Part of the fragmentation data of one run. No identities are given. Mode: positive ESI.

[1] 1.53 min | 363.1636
190.954 16
214.959 13
217.090 6
223.926 12
225.059 9
245.042 7
253.959 12
279.120 13
299.129 13
302.103 4
304.694 9
305.157 10
317.183 11
319.138 9
321.208 9
335.151 10
335.190 15
339.003 16
355.215 9
359.246 6
361.258 10
363.163 100

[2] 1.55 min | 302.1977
82.072 23
102.089 30
123.092 23
123.117 18
130.082 14
133.085 17
146.924 13
167.140 13
192.037 23
193.098 12
215.018 19
257.072 16
266.078 18
266.122 15
267.174 15
267.237 15
283.143 16
283.176 60
286.014 15
300.140 19
300.202 12
302.199 100

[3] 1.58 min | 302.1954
81.067 35
89.061 43
102.091 44
111.107 14
117.069 13
118.066 11
133.087 14
134.999 16
142.088 15
149.097 15
207.063 9
227.013 12
229.073 9
230.999 21
246.904 10
261.963 10
275.923 8
283.171 21
283.197 13
284.172 17
299.053 15
302.198 100

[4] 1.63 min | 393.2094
99.116 3
131.046 3
146.060 3
146.978 2
149.023 7
149.061 3
167.028 3
183.101 3
196.021 4
227.194 3
229.115 3
238.134 3
257.105 3
262.070 4
329.187 2
347.190 8
347.971 3
365.196 3
373.049 3
389.035 2
391.366 3
393.211 100

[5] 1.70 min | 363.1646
109.096 10
120.977 14
122.071 9
130.139 8
140.067 8
149.020 9
164.983 12
171.144 16
173.129 13
192.910 11
208.992 11
213.183 8
255.137 9
260.895 12
269.000 16
305.156 20
317.203 12
323.228 7
337.179 8
339.219 28
360.259 12
363.161 100

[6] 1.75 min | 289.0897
90.972 11
95.046 12
129.063 13
144.089 12
151.027 11
163.016 7
165.938 5
171.106 8
179.001 17
179.061 9
198.085 10
200.013 8
207.057 19
217.008 12
217.072 12
250.951 8
264.993 10
285.113 7
287.106 10
287.141 9
289.089 100

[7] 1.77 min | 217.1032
116.002 9
143.992 10
171.929 9
194.058 13
200.136 9
206.075 9
213.037 6
217.103 100

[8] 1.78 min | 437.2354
116.976 4
126.050 3
164.928 3
184.006 3
197.112 4
215.060 5
217.112 4
239.009 4
263.087 3
319.184 3
328.231 5
336.975 3
339.222 10
358.029 3
361.282 3
378.097 5
379.225 3
390.149 4
406.180 3
431.046 3
435.182 4
437.237 100

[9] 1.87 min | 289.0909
130.085 12
131.950 4
134.991 4
146.093 5
151.027 3
153.074 4
180.107 7
197.125 4
212.119 5
218.947 5
227.179 5
227.204 5
243.005 4
245.028 4
261.027 7
264.911 4
272.977 5
281.915 5
282.931 7
286.961 6
287.134 5
289.089 100

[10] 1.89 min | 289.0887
105.071 8
127.009 7
131.087 6
141.055 4
161.061 8
162.095 10
164.864 3
186.020 6
209.070 10
218.103 6
232.046 5
235.042 4
265.091 5
282.915 3
287.081 7
287.151 7
289.089 100

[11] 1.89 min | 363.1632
83.085 11
142.052 7
147.991 7
149.023 15
156.031 10
178.082 12
181.147 8
248.250 8
251.082 8
257.985 11
280.178 8
301.175 8
305.154 27
305.981 8
310.175 8
317.111 7
319.195 8
335.190 7
335.870 8
346.113 9
359.238 8
363.162 100

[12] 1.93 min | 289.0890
109.103 6
123.111 7
124.107 7
125.022 5
136.008 5
149.986 6
151.145 7
153.000 6
156.177 9
176.927 8
177.994 4
200.015 9
205.092 11
207.174 10
225.066 7
227.209 7
231.079 4
287.116 11
287.197 5
289.089 100

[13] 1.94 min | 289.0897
97.067 10
129.024 8
135.084 10
139.002 7
144.102 7
151.027 10
156.075 5
169.098 7
170.004 9
187.061 8
189.056 6
200.093 12
209.953 6
211.011 7
220.091 8
229.018 4
244.981 11
287.143 5
289.092 100

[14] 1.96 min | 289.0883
111.115 10
118.999 6
138.964 9
148.064 11
158.939 8
176.952 7
186.933 9
201.127 6
217.070 7
227.196 7
231.084 9
245.075 13
263.909 3
287.118 9
287.155 18
289.087 100

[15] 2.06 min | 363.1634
118.065 18
149.023 14
155.038 18
163.032 14
166.084 17
183.054 13
213.063 19
230.080 13
239.022 13
243.032 16
243.957 14
260.104 16
292.101 24
300.899 16
326.076 15
335.181 13
337.163 14
337.205 15
339.038 12
343.231 21
361.224 11
363.163 100

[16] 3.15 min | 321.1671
109.087 4
115.076 8
121.100 6
130.080 5
148.076 6
155.107 9
163.061 4
163.112 4
175.112 5
198.014 4
215.135 4
219.130 11
231.091 4
235.174 4
259.160 6
291.165 9
301.149 4
319.136 8
319.152 7
319.189 6
319.263 5
321.169 100

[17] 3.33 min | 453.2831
107.081 1
133.083 1
171.134 1
193.123 1
215.127 1
244.131 1
335.146 1
351.247 2
357.277 1
375.253 1
393.255 1
450.249 1
451.213 3
451.266 10
453.282 100

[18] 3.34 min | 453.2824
351.255 2
391.245 3
450.258 2
451.223 4
451.265 40
453.282 100

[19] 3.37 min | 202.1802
91.056 4
156.175 10
174.185 59
175.186 5
184.171 19
200.078 2
202.181 100

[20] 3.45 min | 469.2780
114.065 2
122.035 2
125.020 4
165.052 3
182.055 26
195.061 6
209.125 2
214.047 2
266.148 10
293.205 3
295.148 8
351.185 3
381.189 39
382.194 10
433.258 2
434.259 3
435.275 2
451.271 4
452.272 3
466.255 2
467.259 31
469.278 100

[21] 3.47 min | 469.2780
80.052 7
83.084 4
89.059 6
133.085 5
155.088 4
173.021 9
182.056 22
195.062 12
263.162 4
266.149 10
291.155 6
295.147 9
309.174 4
321.174 5
351.175 7
381.188 78
381.256 4
382.185 7
385.143 5
467.155 4
467.264 69
469.279 100

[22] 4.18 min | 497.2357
133.099 4
175.148 3
435.234 15
436.235 4
437.218 19
495.256 76
497.236 100

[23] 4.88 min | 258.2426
204.120 2
212.238 7
230.248 48
231.245 3
240.230 31
241.242 3
258.243 100

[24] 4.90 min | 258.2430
212.242 2
230.248 54
240.233 25
258.242 100

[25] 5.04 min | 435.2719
182.054 14
195.064 6
266.150 5
319.187 5
347.183 100
348.187 16
417.262 11
418.268 6
435.271 29

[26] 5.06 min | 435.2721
98.982 6
125.020 6
182.054 49
195.062 23
196.068 4
199.169 6
251.124 4
266.149 27
295.152 20
317.172 4
317.249 7
319.187 6
333.238 7
347.183 100
348.187 17
357.240 6
375.251 4
394.297 4
417.262 30
418.266 13
435.272 71

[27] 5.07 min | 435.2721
98.981 7
122.033 9
125.021 11
165.054 7
182.055 77
193.117 7
195.063 42
196.071 12
199.168 20
209.079 8
266.147 27
295.153 34
307.151 8
317.174 5
317.252 6
347.182 67
348.189 10
357.240 9
375.250 7
417.263 36
418.268 18
435.273 100

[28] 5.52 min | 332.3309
91.054 50
227.199 6
240.269 24
241.272 4
332.332 100

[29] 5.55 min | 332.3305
91.053 31
131.084 1
227.200 5
240.269 18
241.269 4
312.325 2
332.331 100

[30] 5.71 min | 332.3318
91.053 30
92.057 2
240.269 19
241.271 2
332.332 100

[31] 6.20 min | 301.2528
79.054 14
81.033 75
81.069 28
83.085 11
91.053 8
93.069 16
95.048 100
95.085 28
107.049 37
107.085 11
109.101 23
119.085 9
121.064 20
121.100 15
123.116 8
131.085 8
135.080 12
135.117 12
147.116 9
165.127 12
205.158 12
301.253 62

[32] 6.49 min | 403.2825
81.068 1
101.056 1
151.098 1
171.138 16
172.140 1
173.143 1
177.161 1
190.998 1
255.236 1
256.245 1
296.298 1
297.296 1
301.302 1
343.254 1
401.273 2
401.343 1
403.282 100

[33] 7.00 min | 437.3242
95.087 1
98.983 18
177.163 1
306.223 1
347.183 1
377.270 1
435.301 2
435.374 1
437.323 100

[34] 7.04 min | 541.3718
177.112 1
283.262 2
284.267 1
539.369 1
541.371 100

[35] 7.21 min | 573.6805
571.626 100
573.679 97

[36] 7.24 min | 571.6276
79.086 1
89.097 3
93.109 1
95.125 1
109.148 1
119.137 1
133.142 4
143.144 1
144.141 1
159.184 1
177.188 2
195.223 1
213.238 1
279.349 1
327.344 1
357.432 3
358.438 1
552.700 1
568.592 2
569.595 1
569.647 9
571.627 100

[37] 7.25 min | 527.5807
87.079 1
89.098 2
103.082 1
121.151 1
133.143 2
177.189 1
188.184 1
221.231 1
481.554 1
524.543 1
525.051 1
525.602 4
527.582 100

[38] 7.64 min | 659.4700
657.456 38
659.470 100

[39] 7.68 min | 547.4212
89.060 6
143.103 7
171.138 78
172.140 9
199.169 5
227.200 100
228.204 10
255.232 17
311.294 48
312.296 8

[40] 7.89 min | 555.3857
81.070 1
93.068 1
95.081 1
97.100 1
107.086 2
119.086 1
123.118 1
129.067 1
137.132 1
147.115 1
172.124 1
176.152 1
227.197 2
252.223 1
271.115 1
283.259 2
291.227 1
311.288 1
341.343 1
375.362 1
553.405 6
555.386 100

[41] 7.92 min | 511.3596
89.042 1
89.059 3
90.062 1
95.089 1
97.098 2
98.985 1
124.918 1
155.176 1
159.109 1
227.197 5
256.238 1
270.710 1
311.292 1
313.185 1
313.296 2
339.283 1
339.326 1
357.343 1
450.224 1
484.079 1
509.378 2
511.361 100

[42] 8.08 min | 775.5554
87.043 2
227.201 1
311.295 1
339.327 4
340.331 4
362.306 3
771.605 1
772.551 2
772.601 1
773.539 31
775.555 100

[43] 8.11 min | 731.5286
339.327 3
340.329 3
729.513 59
731.529 100

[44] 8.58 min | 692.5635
171.137 27
199.169 7
227.201 100
228.204 13
255.233 7
283.263 30
284.265 6
692.566 32

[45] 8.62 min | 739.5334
117.090 1
171.138 4
172.141 1
199.170 1
227.200 12
228.204 3
255.232 1
256.235 1
283.262 2
284.266 1
309.279 1
310.283 1
311.292 1
457.281 1
595.419 1
735.566 1
736.593 5
737.602 1
739.534 100

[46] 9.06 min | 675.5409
199.169 21
227.200 96
228.204 11
255.232 100
256.235 14
283.264 25

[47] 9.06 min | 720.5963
171.137 34
199.170 10
227.201 100
228.203 16
255.232 91
256.236 13
283.262 8
311.295 31
312.299 7
720.598 64

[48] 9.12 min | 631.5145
199.170 12
227.200 99
228.204 11
255.231 100
256.235 13
283.263 12

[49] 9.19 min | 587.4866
171.136 9
199.169 9
200.170 4
227.200 88
228.204 16
255.231 100
256.234 15
283.264 20
362.191 7
418.261 5
419.265 7
474.305 7
530.377 8

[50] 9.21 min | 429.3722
81.072 6
95.084 7
97.101 3
136.087 4
149.097 7
165.092 60
174.052 3
174.107 3
177.092 12
188.075 3
191.105 4
199.149 3
205.122 5
219.142 7
233.151 3
288.202 3
303.238 3
345.272 4
401.331 3
412.363 3
427.300 3
429.373 100

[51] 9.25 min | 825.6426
255.230 1
283.262 4
284.267 3
285.269 1
821.620 1
821.679 1
822.699 1
825.642 100

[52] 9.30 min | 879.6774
227.201 100
228.204 13
255.232 60
256.234 9
283.263 97
284.266 16

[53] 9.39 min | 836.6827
199.169 4
227.200 26
228.204 4
255.232 13
256.234 3
283.264 21
284.267 4
311.295 3
836.683 100

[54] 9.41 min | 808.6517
199.169 12
227.201 100
228.204 14
255.232 45
256.235 9
283.264 99
284.266 22
311.294 13
804.695 7
805.698 8
808.651 85

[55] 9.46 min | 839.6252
173.161 1
199.167 1
227.199 6
228.203 2
229.211 1
255.232 2
256.240 1
283.263 3
309.280 3
310.285 2
311.292 1
493.201 1
557.348 1
639.439 1
835.680 2
836.616 1
836.682 10
837.688 4
839.623 100

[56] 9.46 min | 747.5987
199.168 8
227.201 100
228.204 10
255.231 46
256.233 6
283.264 96
284.269 19
311.296 11

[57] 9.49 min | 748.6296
199.167 2
227.201 18
228.204 4
255.231 16
256.233 2
283.263 20
284.266 3
311.295 3
312.296 1
746.555 1
748.631 100

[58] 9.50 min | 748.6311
171.139 1
199.173 1
227.202 21
228.205 3
255.231 15
256.236 2
264.183 1
283.264 23
284.268 3
285.268 1
309.274 3
311.296 4
312.291 2
405.339 1
546.243 1
745.425 1
748.633 100

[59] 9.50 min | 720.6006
227.201 100
228.204 14
255.232 52
256.235 12
283.263 100
284.266 14
720.601 43

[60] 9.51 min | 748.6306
227.200 32
228.204 6
255.230 14
256.241 3
283.264 23
284.265 4
309.279 14
310.282 1
311.299 4
312.295 2
746.621 9
748.630 100

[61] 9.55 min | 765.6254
227.204 3
255.235 1
256.233 1
283.263 4
284.267 1
311.295 2
312.298 1
761.667 1
762.695 1
763.541 1
763.605 1
765.624 100

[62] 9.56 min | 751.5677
227.201 2
229.195 1
255.221 1
283.261 3
284.265 1
309.277 1
310.264 1
310.284 1
409.338 1
469.314 1
487.329 1
721.937 1
724.294 1
747.517 1
748.520 1
748.633 6
749.495 1
749.623 3
751.569 100

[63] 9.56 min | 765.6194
227.197 4
255.233 1
283.262 2
284.267 1
311.298 1
360.148 1
763.598 3
765.621 100

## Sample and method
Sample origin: Homo sapiens
Instrument: maXis
Study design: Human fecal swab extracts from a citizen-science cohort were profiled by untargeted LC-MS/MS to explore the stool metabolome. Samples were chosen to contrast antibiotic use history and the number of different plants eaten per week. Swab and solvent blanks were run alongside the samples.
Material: feces (swab extract)
Extract: 90% ethanol
Study: AMG 500 09202016
MassIVE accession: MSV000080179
